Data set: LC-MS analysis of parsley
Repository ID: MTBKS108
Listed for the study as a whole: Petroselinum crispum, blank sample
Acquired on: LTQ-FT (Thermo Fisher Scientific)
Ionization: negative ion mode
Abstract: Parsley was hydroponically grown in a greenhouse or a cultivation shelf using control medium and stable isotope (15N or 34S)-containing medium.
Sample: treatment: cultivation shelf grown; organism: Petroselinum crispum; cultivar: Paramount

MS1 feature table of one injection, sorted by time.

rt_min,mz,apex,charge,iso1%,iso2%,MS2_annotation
44.27,533.188,2.4e5,1,22,-,
44.30,463.182,2.1e5,1,21,-,
44.37,509.224,4.3e5,1,23,3,
44.43,549.255,1.7e6,1,24,2,
44.43,503.250,2.1e5,1,21,-,
44.47,785.193,5.3e5,1,36,8,
44.51,503.177,2.3e5,1,18,-,
44.54,733.219,1.4e5,1,30,10,
44.57,811.193,2.6e5,1,34,9,
44.61,441.197,1.3e6,1,17,1,
44.61,395.192,3.6e5,1,15,2,
44.68,827.355,3.1e5,1,40,8,
44.72,807.293,2.3e5,1,36,9,
44.75,547.167,1.5e5,1,23,-,
44.79,863.319,3.4e5,1,38,8,
44.79,433.172,3.3e5,1,17,-,
44.79,693.131,2.5e5,1,29,5,
44.79,387.166,2.1e5,1,16,-,
44.79,815.205,1.5e5,1,41,10,
44.82,843.255,3.2e6,1,35,7,
44.82,913.262,1.4e5,1,42,-,
44.86,411.093,2.6e6,-,-,-,
44.86,367.104,9.4e5,1,13,2,
44.86,1227.310,1.2e5,1,62,20,
44.89,823.193,6.3e6,1,37,8,
44.93,901.298,2.2e6,1,37,10,
44.93,775.160,1.5e5,1,30,-,
44.97,881.235,1.7e7,1,42,11,
45.01,939.277,1.9e7,1,45,13,
45.01,1175.335,1.9e5,1,59,-,
45.04,939.244,1.6e5,1,55,24,
45.08,469.135,9.5e6,-,-,-,
45.11,887.321,1.4e5,1,43,17,
45.15,1135.282,7.3e5,1,52,16,
45.15,1077.240,3.1e5,1,50,17,
45.19,665.136,8.3e5,1,26,6,
45.22,1133.413,1.9e5,1,52,19,
45.26,1033.283,1.6e6,1,45,14,
45.26,975.242,7.2e5,1,43,-,
45.26,433.172,2.2e5,-,-,-,
45.26,663.267,2.0e5,1,41,-,
45.26,1229.288,2.0e5,1,58,-,
45.26,863.320,1.8e5,1,46,-,
45.29,995.304,1.0e6,1,41,14,
45.29,798.213,1.7e5,2,82,-,
45.29,1080.287,1.6e5,2,105,-,
45.29,769.191,1.2e5,2,87,-,
45.44,899.283,3.4e5,1,42,12,
45.47,1127.287,2.6e6,1,63,16,
45.47,1173.291,1.4e6,1,54,21,
45.47,626.135,7.1e5,1,27,5,
45.47,859.230,1.6e5,1,48,13,
45.47,599.117,1.5e5,1,36,33,
45.51,697.162,1.8e5,1,33,-,
45.55,1029.347,1.6e5,1,47,22,
45.55,1017.346,1.4e5,1,44,-,
45.59,1127.790,1.3e6,1,27,4,
45.59,1409.364,2.6e5,2,163,-,
45.63,845.215,1.4e6,2,86,-,
45.63,868.217,2.6e5,2,93,-,
45.68,609.145,5.9e6,1,23,-,
45.68,1059.283,1.2e5,2,106,-,
45.71,563.140,3.1e6,1,26,-,
45.71,979.311,2.3e5,1,51,-,
45.74,991.273,1.4e6,1,47,15,
45.77,611.152,2.1e5,-,-,-,
45.77,383.135,1.6e5,1,16,-,
45.77,429.140,1.3e5,1,20,-,
45.80,855.257,1.8e5,1,36,-,
45.80,489.198,1.3e5,1,24,-,
45.84,597.183,2.3e5,1,31,-,
45.88,871.194,1.7e5,1,41,11,
45.92,655.245,1.7e5,1,28,6,
45.98,469.135,2.3e5,1,20,-,
46.02,693.277,1.7e5,1,36,7,
46.06,1157.302,2.0e5,1,59,22,
46.06,1203.307,1.6e5,1,57,24,
46.10,1063.296,1.4e5,1,56,19,
46.10,929.294,1.2e5,1,60,15,
46.13,1233.316,1.2e6,1,57,22,
46.13,1187.313,2.5e5,1,60,23,
46.18,963.279,2.1e5,1,45,14,
46.32,489.198,1.7e5,1,21,-,
46.35,665.136,1.6e5,1,31,-,
46.35,843.424,1.6e5,1,41,10,
46.46,1009.321,1.8e5,1,39,-,
46.46,919.198,1.3e5,1,41,16,
46.54,727.172,1.3e5,1,33,10,
46.57,639.155,3.7e6,1,24,4,
46.57,593.151,3.0e6,1,24,4,
46.57,1233.313,2.7e6,1,53,17,
46.57,1187.312,1.9e6,1,61,22,
46.57,656.146,2.0e5,1,25,7,
46.71,465.198,5.2e5,1,21,2,
46.71,491.213,1.6e5,1,23,-,
46.71,417.213,1.3e5,1,24,-,
46.85,1243.303,3.1e5,1,59,24,
46.85,609.146,2.2e5,-,-,-,
46.85,489.198,1.3e5,1,24,-,
46.85,533.094,1.3e5,1,22,-,
46.95,649.140,3.5e6,1,25,4,
46.95,605.151,5.1e5,1,29,5,
46.99,1299.292,1.5e5,1,67,28,
46.99,591.266,1.3e5,1,26,-,
47.09,661.251,1.4e5,1,33,7,
47.24,417.177,1.8e5,1,18,-,
47.34,431.098,6.3e5,1,20,1,
47.38,491.213,3.4e5,1,20,3,
47.41,735.214,2.2e5,1,34,9,
47.44,899.320,2.1e5,1,44,13,
47.48,677.282,3.3e5,1,37,7,
47.48,913.430,1.5e5,1,49,11,
47.52,1145.506,1.9e5,1,58,26,
47.52,607.167,1.3e5,1,31,-,
47.56,467.213,4.3e6,1,19,1,
47.56,935.433,3.7e6,1,40,12,
47.61,1117.362,2.6e6,1,49,22,
47.61,651.155,2.3e6,1,27,5,
47.61,883.383,1.5e5,1,44,14,
47.65,605.151,2.4e6,1,26,5,
47.65,1208.328,2.4e5,2,101,-,
47.65,883.252,2.3e5,2,78,-,
47.65,719.183,1.5e5,1,34,-,
47.73,975.721,6.0e5,1,13,-,
47.73,976.222,2.0e5,-,-,-,
47.88,1299.234,4.2e5,1,49,26,
47.88,843.105,1.4e5,-,-,-,
47.94,1299.289,8.8e6,1,64,24,
48.16,649.139,1.5e7,1,24,4,
48.16,974.215,2.7e6,2,95,-,
48.16,1299.792,8.2e5,1,40,-,
48.24,1065.311,3.8e5,1,49,23,
48.24,999.299,1.4e5,1,47,15,
48.32,989.222,7.8e5,2,98,-,
48.36,1314.296,2.7e5,2,114,-,
48.39,1329.301,2.4e6,1,65,24,
48.39,1329.804,3.9e5,1,44,9,
48.39,1095.322,1.6e5,1,54,-,
48.43,1004.228,5.5e5,2,109,-,
48.47,596.214,2.9e5,1,32,6,
48.47,1344.308,2.6e5,2,135,-,
48.47,1276.376,1.7e5,1,62,25,
48.50,1359.310,4.2e6,1,68,29,
48.50,635.162,1.1e6,1,30,-,
48.50,1359.816,1.9e5,1,43,-,
48.57,1077.276,2.8e5,1,52,17,
48.57,491.214,1.6e5,1,26,-,
48.61,873.340,1.9e5,1,42,-,
48.69,383.135,9.7e5,1,18,2,
48.72,681.157,4.8e5,-,-,-,
48.76,1107.282,4.5e6,1,51,16,
48.76,855.256,4.0e6,1,38,9,
48.76,1019.233,3.0e5,2,111,-,
48.76,427.125,2.6e5,-,-,-,
48.90,679.150,1.0e7,1,25,-,
48.97,1105.416,6.8e5,1,66,22,
49.01,677.281,4.6e6,1,30,6,
49.04,1357.442,3.0e5,1,77,34,
49.11,640.204,1.7e5,1,33,-,
49.15,1329.303,1.6e5,1,73,26,
49.18,1415.303,2.7e5,1,66,30,
49.18,491.213,2.6e5,1,21,3,
49.31,649.140,1.3e6,-,-,-,
49.31,511.146,2.2e5,-,-,-,
49.35,735.140,6.1e6,1,29,6,
49.35,647.161,4.6e5,1,32,7,
49.35,675.267,1.3e5,1,37,-,
49.38,605.151,2.5e5,1,26,6,
49.54,709.199,1.8e5,1,32,7,
49.62,493.229,1.2e6,1,19,2,
49.62,821.214,5.5e5,1,35,9,
49.62,447.224,1.4e5,1,19,-,
49.62,1097.374,1.3e5,1,57,20,
49.65,467.213,1.6e5,1,22,-,
49.89,613.250,2.5e5,1,27,7,
49.93,269.046,1.6e5,-,-,-,
50.04,563.104,6.7e5,1,23,4,
50.04,1253.252,1.5e5,1,52,22,
50.07,1035.203,5.1e6,1,49,14,
50.07,517.098,1.6e6,-,-,-,
50.07,473.109,8.1e5,1,23,2,
50.07,1167.249,3.8e5,1,58,21,
50.07,776.152,3.4e5,2,77,-,
50.11,269.046,3.0e5,1,16,-,
50.14,1129.364,4.4e5,1,55,18,
50.18,611.255,2.2e6,1,22,3,
50.18,765.152,3.7e5,1,36,9,
50.18,1071.320,2.2e5,1,49,20,
50.22,965.332,1.4e5,1,55,17,
50.26,553.214,8.6e5,1,24,4,
50.29,509.224,1.4e5,1,23,-,
50.49,493.229,1.4e6,1,19,2,
50.52,649.140,1.7e6,1,27,5,
50.52,605.151,2.9e5,-,-,-,C28H29O15-
50.52,987.467,1.5e5,1,43,15,
50.52,1011.336,1.5e5,1,53,18,
50.52,1143.380,1.5e5,1,57,21,
50.59,677.172,2.4e5,1,30,8,
50.63,635.255,8.2e5,1,24,5,
50.63,1065.217,2.2e5,1,46,16,
50.66,735.177,5.0e5,1,31,7,
50.79,481.229,1.5e5,1,23,-,
50.83,613.250,2.5e5,1,28,6,
50.86,675.266,9.0e5,1,32,5,
50.94,1197.260,2.7e5,1,59,19,
50.94,1223.386,1.4e5,1,63,25,
50.97,591.193,2.9e5,1,26,-,
51.01,547.109,1.9e6,1,22,3,
51.01,1095.226,1.3e6,1,52,17,
51.05,503.120,3.6e5,1,28,2,
51.22,469.229,4.4e5,1,20,2,
51.32,855.199,1.5e5,1,46,15,
51.47,483.245,2.0e5,1,22,2,
51.57,493.229,1.7e6,1,18,-,
51.57,447.224,2.1e5,1,21,-,
51.64,917.460,2.5e5,1,42,10,
51.72,971.341,2.7e5,1,45,15,
51.72,469.222,1.9e5,1,9,-,
51.72,651.156,1.6e5,1,35,-,
51.76,469.228,1.4e7,1,16,1,
51.76,423.223,3.5e6,1,15,1,
51.76,893.460,1.4e6,1,37,11,
51.76,1173.426,7.9e5,1,59,21,
51.76,486.219,5.7e5,1,21,-,
51.76,1115.384,1.9e5,1,55,22,
51.76,459.200,1.4e5,1,21,35,
51.79,1073.373,8.6e5,1,52,17,
51.79,749.193,4.5e5,1,37,8,
51.86,1003.461,4.8e5,1,45,14,
51.86,821.381,2.4e5,1,36,9,
51.95,579.229,1.2e6,1,23,3,
51.95,535.240,1.8e5,1,27,-,
51.98,493.229,8.4e5,1,19,2,
52.02,447.224,1.4e5,1,23,-,
52.05,719.218,1.2e6,1,30,6,
52.12,693.166,4.9e5,1,28,7,
52.19,649.140,5.3e5,1,28,5,
52.23,637.271,3.9e5,1,25,5,
52.35,825.187,5.4e5,1,38,10,
52.38,791.204,1.8e5,1,36,8,
52.58,531.181,1.5e5,1,25,3,
52.61,795.177,4.0e5,1,36,9,
52.69,847.230,1.6e5,1,45,11,
52.73,639.250,1.7e5,1,27,5,
52.81,493.229,2.7e5,1,21,2,
52.96,625.271,1.7e5,1,24,6,
53.16,1019.303,4.1e5,1,48,14,
53.27,633.146,2.7e5,1,30,-,
53.33,469.229,2.7e5,1,18,2,
53.37,573.255,1.7e5,1,23,-,
53.55,573.125,2.5e5,1,26,5,
53.67,803.204,1.3e5,1,35,-,
53.78,483.245,2.2e5,1,20,5,
53.82,653.151,1.3e5,1,27,6,
53.93,805.218,4.5e6,1,35,8,
53.93,761.230,2.5e5,1,36,8,
54.00,541.250,1.3e5,1,21,5,
54.31,507.187,1.9e5,1,22,2,
54.41,471.129,4.2e5,1,20,2,
54.45,623.140,4.9e5,1,25,5,
54.49,949.334,1.9e5,1,47,12,
54.60,835.230,2.6e5,1,37,10,
54.72,483.244,8.8e5,1,18,2,
54.76,437.239,1.9e5,1,18,1,
54.94,555.265,8.6e5,1,24,3,
55.01,1067.400,1.4e5,1,57,22,
55.05,699.250,1.3e5,1,27,7,
55.12,615.171,1.4e6,1,26,4,
55.16,557.129,8.1e6,1,26,4,
55.16,1115.268,1.3e6,1,55,19,
55.16,513.140,4.3e5,1,25,3,
55.16,1173.311,3.0e5,1,60,22,
55.16,577.287,1.5e5,1,27,-,
55.24,949.336,2.9e5,1,47,14,
55.39,995.378,3.6e5,1,51,17,
55.39,1029.269,3.1e5,1,53,19,
55.42,483.245,4.2e5,1,24,2,
55.45,471.130,4.5e5,1,21,2,
55.64,555.265,4.0e5,1,23,-,
55.75,629.261,1.4e5,1,30,4,
55.83,1015.347,4.2e5,1,57,17,
55.91,615.157,1.6e5,-,-,-,
55.95,615.171,3.1e7,1,30,5,
56.01,1231.348,1.6e7,1,65,23,
56.01,1087.313,1.0e6,1,58,23,
56.01,1232.299,1.4e5,1,28,-,
56.11,1173.308,1.9e7,1,62,21,
56.11,1029.271,1.4e6,-,-,-,
56.11,471.130,5.9e5,1,25,-,
56.18,1423.364,2.2e5,2,151,-,
56.18,558.123,1.4e5,-,-,-,
56.22,1124.128,1.3e5,-,-,-,
56.27,1030.275,7.6e5,1,28,-,
56.27,562.955,2.0e5,-,-,-,
56.27,843.105,1.9e5,-,-,-,
56.27,1120.628,1.4e5,-,-,-,
56.27,690.960,1.2e5,-,-,-,
56.27,748.650,1.2e5,-,-,-,
56.31,1115.266,6.5e7,1,61,22,
56.31,557.119,2.8e5,-,-,-,
56.31,962.256,1.9e5,-,-,-,
56.31,964.836,1.8e5,-,-,-,
56.31,614.744,1.5e5,-,-,-,
56.31,959.690,1.5e5,-,-,-,
56.31,561.200,1.5e5,-,-,-,
56.31,223.061,1.5e5,-,-,-,
56.31,612.651,1.4e5,-,-,-,
56.31,967.430,1.4e5,-,-,-,
56.35,513.141,1.7e6,1,27,-,
56.35,1115.323,2.2e5,1,74,22,
56.35,557.144,1.7e5,-,-,-,
56.35,517.721,1.6e5,-,-,-,
56.35,750.211,1.5e5,-,-,-,
56.35,614.202,1.3e5,-,-,-,
56.43,837.205,2.7e5,1,16,-,
56.47,559.137,1.3e6,1,17,3,
56.47,1115.169,2.4e5,-,-,-,
56.50,557.130,3.8e7,-,-,-,
56.50,1115.773,6.8e5,1,34,-,
56.50,1394.344,6.7e5,2,145,-,
56.57,836.201,5.9e5,2,81,-,
56.57,837.706,1.2e5,-,-,-,
56.75,1187.401,1.3e5,1,70,27,
56.93,471.129,5.4e5,1,24,3,
57.01,831.234,6.0e5,1,37,9,
57.01,557.187,1.3e5,1,26,-,
57.15,1189.269,1.4e5,1,62,24,
57.70,615.171,2.0e5,1,29,5,
57.93,471.129,2.2e6,1,21,2,
57.93,943.266,5.0e5,1,48,14,
58.16,577.229,2.0e5,1,28,4,
58.20,733.196,1.2e6,1,29,5,
58.20,689.208,2.0e5,1,32,6,
58.28,661.287,4.7e5,1,31,6,
58.63,615.171,7.4e5,1,29,5,
58.63,663.229,1.6e5,1,33,6,
59.10,557.129,1.1e6,1,25,3,
59.14,643.277,1.8e5,1,32,5,
59.26,513.140,2.1e5,1,24,2,
59.71,1115.268,1.6e5,1,54,20,
60.20,643.276,3.1e6,1,34,5,
60.53,807.402,1.3e5,1,38,8,
61.36,855.386,1.5e5,1,35,10,
61.85,329.233,1.8e5,1,17,1,
65.04,693.332,8.1e5,1,27,5,
71.55,721.364,1.9e6,1,35,6,
71.59,675.359,1.3e5,1,34,7,
72.70,548.271,1.5e5,1,23,3,
72.74,531.280,3.1e6,1,26,3,
72.86,737.354,1.4e5,1,44,12,
72.94,251.071,1.4e6,1,16,1,
72.94,721.364,3.5e5,1,31,7,
73.09,503.150,9.7e5,1,30,5,
73.13,251.071,1.8e6,-,-,-,
73.87,531.280,2.4e5,1,23,3,
75.40,727.237,8.5e5,1,38,7,
75.78,723.379,5.7e5,1,31,6,
77.29,723.380,1.5e5,1,32,7,
77.38,533.296,3.9e5,1,25,2,
78.17,562.314,1.8e5,1,26,4,
78.51,476.278,5.0e5,1,20,2,
78.94,699.379,1.7e6,1,33,6,
79.85,476.278,8.5e5,1,20,2,
80.49,559.312,6.1e5,1,26,3,
80.80,699.379,4.4e5,1,27,5,
81.79,709.228,1.3e5,1,40,8,
82.48,431.243,1.1e6,1,21,2,
82.48,863.494,1.2e5,1,46,15,
82.84,564.330,7.1e5,1,24,3,
83.26,431.243,2.2e5,1,23,3,
84.21,452.278,6.7e5,1,19,1,
84.63,564.330,1.3e6,1,25,3,
85.60,561.328,1.6e5,1,29,3,
88.62,685.379,1.8e5,1,32,6,
93.26,540.330,5.0e5,1,24,2,
93.87,513.307,2.6e5,1,25,2,
94.44,679.405,3.3e5,1,35,7,
94.57,725.410,4.2e5,1,36,7,
95.20,737.410,2.5e5,1,37,7,
98.87,919.519,4.1e5,1,54,14,
98.91,515.322,1.3e5,1,24,3,
100.37,544.966,3.3e5,1,9,-,
101.21,807.489,3.8e5,1,45,9,
101.88,807.490,2.2e5,1,44,10,
101.97,491.322,2.0e5,1,22,-,
101.97,481.294,1.6e5,1,23,27,
102.09,563.323,1.6e5,1,26,4,
102.38,847.500,1.4e5,1,50,-,
102.42,605.240,1.3e5,1,35,7,
102.59,453.271,1.3e5,1,17,6,
104.31,953.547,2.0e6,1,54,16,
104.31,970.538,1.6e5,1,49,16,
104.43,943.519,2.6e5,1,51,-,
104.95,763.463,3.4e5,1,43,-,
105.20,605.153,3.9e5,1,29,7,
